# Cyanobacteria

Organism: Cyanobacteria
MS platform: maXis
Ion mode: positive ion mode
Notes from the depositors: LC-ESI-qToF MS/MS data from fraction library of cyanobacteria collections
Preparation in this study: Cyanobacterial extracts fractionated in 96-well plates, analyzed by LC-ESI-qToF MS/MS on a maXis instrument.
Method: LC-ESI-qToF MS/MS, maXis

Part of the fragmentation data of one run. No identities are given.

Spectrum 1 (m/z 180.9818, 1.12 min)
101.0028(999)
162.9735(170)
102.0066(160)
102.9986(141)
140.0089(82)
118.9982(79)
152.9860(79)
128.9692(71)
180.9823(68)
87.9403(66)
91.0546(63)
134.0544(63)
97.9712(62)
77.0630(59)
90.9767(59)
159.9718(58)
147.9462(52)
159.0015(52)

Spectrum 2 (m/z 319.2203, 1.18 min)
162.9732(999)
240.9864(806)
180.9847(414)
241.9908(225)
163.9752(141)
247.1398(132)
308.6910(112)
258.9996(103)
198.0179(102)
203.9944(98)
259.9745(93)
244.9762(91)
277.8647(91)
181.9830(86)
134.9777(84)
116.9660(82)
185.0188(80)
107.0553(77)

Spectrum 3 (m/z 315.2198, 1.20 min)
315.2236(999)
240.9860(644)
162.9728(534)
313.2118(316)
180.9828(297)
294.9539(202)
291.9004(122)
276.9385(118)
254.9439(117)
296.2289(99)
273.9213(92)
295.9153(91)
237.1104(90)
276.9146(90)
312.9660(89)
101.0083(81)
273.8932(78)
273.1604(77)

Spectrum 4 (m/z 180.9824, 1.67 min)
101.0022(999)
141.9565(195)
162.9734(184)
179.0682(104)
141.0356(101)
101.0764(96)
102.0095(96)
147.0816(86)
100.8944(84)
105.9380(84)
108.9646(84)
151.0498(78)
180.9810(74)
160.9677(73)
166.9798(73)
140.0065(71)
114.0377(69)
154.0834(69)

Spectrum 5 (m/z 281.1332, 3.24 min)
281.1346(999)
193.0822(125)
263.1309(85)
279.1520(73)
121.0257(49)
226.0960(48)
204.9788(47)
91.0563(45)
99.9866(45)
223.0874(42)
199.2237(41)
279.1962(41)
212.0371(40)
220.1796(37)
279.1098(37)
203.9059(35)
273.0283(35)
255.1062(34)

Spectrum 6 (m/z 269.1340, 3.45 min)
269.1363(999)
267.1274(122)
111.0435(77)
230.8735(64)
234.9711(63)
100.9521(62)
223.2023(61)
141.0530(60)
249.9162(57)
126.1053(56)
163.1209(55)
259.0922(55)
195.1432(53)
198.1548(52)
214.1290(52)
109.1015(51)
165.0202(50)
193.0857(50)

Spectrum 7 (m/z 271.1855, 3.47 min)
271.1881(999)
269.1359(290)
226.0121(32)
179.0730(31)
157.0970(30)
231.0972(30)
251.2048(28)
163.0726(27)
182.0766(26)
212.2052(26)
190.0498(26)
257.1160(26)
159.0890(25)
229.0353(25)
173.1357(24)
166.9279(24)
132.1001(23)
211.1106(23)

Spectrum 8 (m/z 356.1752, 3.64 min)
356.1701(999)
173.1331(801)
120.9929(752)
191.1166(740)
297.1177(691)
166.0805(666)
175.1161(604)
257.1129(604)
136.9711(592)
153.0571(579)
237.1086(543)
339.8854(518)
223.0358(493)
135.0779(481)
277.1296(444)
331.2953(444)
354.1713(395)

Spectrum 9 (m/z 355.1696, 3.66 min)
355.1715(999)
227.0867(121)
251.1209(113)
149.0589(49)
305.8850(37)
151.0787(34)
292.0446(34)
143.0848(32)
279.1860(31)
292.1535(31)
293.1852(31)
237.1066(31)
303.3734(30)
228.1114(29)
334.0031(29)
257.1861(28)
268.9489(28)
166.0906(27)

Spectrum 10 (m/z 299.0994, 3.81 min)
299.1031(999)
109.0537(120)
139.1179(116)
278.9128(107)
177.0891(106)
257.2464(102)
97.0667(100)
197.2034(98)
191.1794(97)
219.9759(97)
217.1130(93)
226.9948(93)
257.9850(93)
176.9488(91)
179.0625(91)
179.0892(91)
280.3482(91)
173.0075(90)

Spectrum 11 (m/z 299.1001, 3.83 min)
299.1017(999)
257.2426(96)
158.9310(90)
239.2331(78)
201.1754(67)
260.8991(64)
278.1497(64)
220.9295(60)
119.0849(57)
171.1147(55)
223.0626(55)
232.9164(55)
261.2143(55)
297.0916(55)
180.9829(53)
263.1576(53)
219.0979(52)
279.2329(51)

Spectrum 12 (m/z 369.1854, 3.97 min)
369.1875(999)
251.1230(121)
241.1044(62)
333.1964(43)
367.2104(40)
173.0939(38)
151.0690(37)
226.1798(37)
251.9087(34)
104.0594(33)
332.1871(33)
109.1036(32)
135.0815(32)
239.1480(32)
165.9984(32)
255.0776(32)
255.1221(32)
342.9083(30)

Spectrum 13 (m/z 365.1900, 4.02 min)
331.1850(999)
247.1261(971)
279.1200(858)
363.2397(744)
298.0273(584)
229.0292(575)
205.1196(556)
305.1162(528)
205.0755(519)
235.1224(519)
307.9807(509)
271.8716(481)
297.1483(481)
206.1257(471)
214.9129(471)
365.1865(471)
290.0786(452)
307.1465(452)

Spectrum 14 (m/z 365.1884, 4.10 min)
207.0999(999)
251.1260(966)
241.1081(833)
221.1079(821)
226.9437(744)
348.1800(677)
277.1050(633)
235.0658(621)
330.9078(611)
197.1223(599)
208.0995(544)
358.4234(533)
156.1107(522)
222.1183(522)
166.0959(511)
195.1127(511)
229.1469(500)
317.2039(500)

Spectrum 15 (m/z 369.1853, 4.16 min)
369.1884(999)
207.0972(295)
367.2128(182)
333.2052(122)
251.1276(106)
334.2101(78)
208.1004(70)
221.1149(66)
252.1333(63)
241.1039(60)
235.1270(55)
330.3906(45)
245.1474(38)
141.0567(36)
243.1073(35)
175.1189(34)
367.2784(34)
281.1221(33)

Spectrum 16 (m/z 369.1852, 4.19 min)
369.1875(999)
367.2105(406)
207.0984(247)
333.2080(129)
334.1998(122)
195.0990(85)
241.1055(72)
209.1133(69)
221.1144(60)
235.1283(60)
123.0399(57)
257.9469(55)
367.6655(54)
249.1148(53)
258.9132(53)
349.1956(53)
191.0640(51)
251.8364(50)

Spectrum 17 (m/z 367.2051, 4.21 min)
207.0977(999)
367.2086(860)
333.2029(378)
251.1281(214)
221.1129(128)
334.2053(126)
241.1013(112)
195.0970(111)
279.1153(109)
167.0719(98)
365.2645(91)
177.0899(89)
179.0650(87)
364.8538(78)
208.1052(76)
170.1500(75)
328.0608(72)
141.0541(71)

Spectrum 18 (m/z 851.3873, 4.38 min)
437.1902(999)
438.1966(344)
786.2711(107)
690.9144(95)
439.1943(86)
465.1340(84)
648.7011(79)
655.6799(73)
756.6853(69)
752.6174(66)
438.0215(65)
588.0835(65)
744.2266(65)
292.1228(63)
415.1996(61)
689.1733(60)
756.8386(58)
689.6907(56)

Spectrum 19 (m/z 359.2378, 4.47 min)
359.2386(999)
357.2061(129)
176.1158(104)
302.8922(85)
319.9502(79)
340.2417(74)
109.0621(71)
256.1566(71)
219.1208(68)
215.1001(67)
288.9208(65)
250.2563(64)
333.0949(64)
344.3697(64)
248.1293(62)
290.8864(62)
168.0925(61)
109.1037(59)

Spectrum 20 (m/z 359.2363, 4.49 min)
359.2405(999)
269.0080(39)
298.9286(36)
316.2052(33)
154.0436(31)
279.2495(31)
357.2487(31)
329.7575(30)
140.1409(30)
300.9174(29)
136.0479(28)
185.0944(28)
231.1125(28)
237.0750(28)
261.1500(28)
245.1472(28)
272.9297(27)
293.2162(27)

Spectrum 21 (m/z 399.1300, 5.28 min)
399.1329(999)
363.1541(149)
396.2523(86)
124.9946(59)
397.2690(58)
373.1501(56)
186.9945(55)
282.1470(55)
147.0811(54)
220.0613(54)
228.0933(54)
273.1095(54)
347.9091(54)
347.0521(53)
44.9139(52)
219.0291(51)
338.3494(51)
355.9779(50)

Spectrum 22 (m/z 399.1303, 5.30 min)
399.1316(999)
305.7599(57)
191.1064(52)
306.3693(50)
270.8882(43)
211.1106(42)
179.0730(39)
363.1534(39)
332.0056(38)
263.1219(37)
321.8431(37)
305.0955(36)
356.2223(36)
340.8761(36)
354.6650(36)
375.2679(35)
168.0691(34)
336.9305(34)

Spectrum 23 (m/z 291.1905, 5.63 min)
291.1938(999)
160.1368(128)
275.1997(91)
211.0651(77)
289.1428(72)
155.1102(67)
157.8764(63)
217.0749(63)
250.1366(63)
276.2035(63)
142.1271(61)
273.2125(59)
189.1319(57)
195.0625(57)
234.1573(56)
161.1316(53)
174.1062(50)
210.1835(50)

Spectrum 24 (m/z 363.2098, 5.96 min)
363.2126(999)
361.2353(114)
226.0151(100)
191.1463(96)
240.0876(96)
223.0447(93)
253.2119(93)
342.2390(88)
317.2074(84)
216.1403(83)
243.1008(83)
295.1585(83)
329.2697(83)
339.9074(81)
313.1757(79)
286.0117(77)
327.2287(77)
267.1959(76)

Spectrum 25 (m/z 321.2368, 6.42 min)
321.2401(999)
207.0979(143)
319.2251(141)
301.2116(112)
303.2258(109)
161.1340(86)
215.0546(86)
127.0817(82)
145.1061(77)
171.1250(71)
255.0776(71)
110.0327(67)
162.9709(67)
302.2177(67)
143.1063(65)
207.1824(64)
149.1353(63)
223.1963(63)

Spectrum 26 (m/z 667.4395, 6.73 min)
257.1043(999)
353.1972(690)
239.0949(556)
275.1167(495)
335.1884(412)
371.2103(267)
258.1095(239)
439.2354(169)
535.3262(137)
240.1065(130)
354.1977(124)
372.2121(123)
227.0915(119)
336.1927(119)
376.2101(115)
269.1020(106)
280.1266(92)
523.3222(90)

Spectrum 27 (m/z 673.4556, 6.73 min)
359.2161(999)
341.2068(447)
360.2188(361)
245.1084(231)
257.1096(164)
216.1106(109)
217.1111(99)
337.2317(86)
342.2081(86)
635.4064(72)
159.0351(68)
215.1077(67)
293.0928(66)
400.2614(66)
215.1520(63)
271.1268(63)
327.7538(62)
263.1311(60)

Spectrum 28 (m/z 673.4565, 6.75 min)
359.2168(999)
360.2201(227)
245.1131(113)
341.2097(80)
361.2266(53)
257.1120(51)
337.2375(50)
191.0659(47)
258.1120(38)
338.2389(30)
356.1883(30)
235.1297(30)
243.0842(24)
584.2960(24)
216.1117(23)
378.2309(23)
285.1538(22)
400.2977(22)

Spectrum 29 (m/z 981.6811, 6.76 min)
257.1073(999)
668.4496(813)
353.1978(751)
239.0942(691)
667.4443(666)
275.1159(631)
535.3290(558)
335.1880(534)
439.2374(517)
371.2095(410)
673.4664(322)
536.3390(253)
631.4202(208)
359.2172(180)
669.4572(171)
372.2143(137)
632.4240(133)
276.1200(126)

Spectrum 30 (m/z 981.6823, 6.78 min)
667.4480(999)
257.1074(628)
353.1987(625)
535.3322(530)
275.1160(527)
239.0957(411)
335.1914(345)
668.4477(341)
354.2009(323)
371.2097(284)
439.2366(237)
673.4655(234)
336.1897(197)
359.2173(160)
251.0933(146)
372.2199(134)
632.4252(116)
631.4422(114)
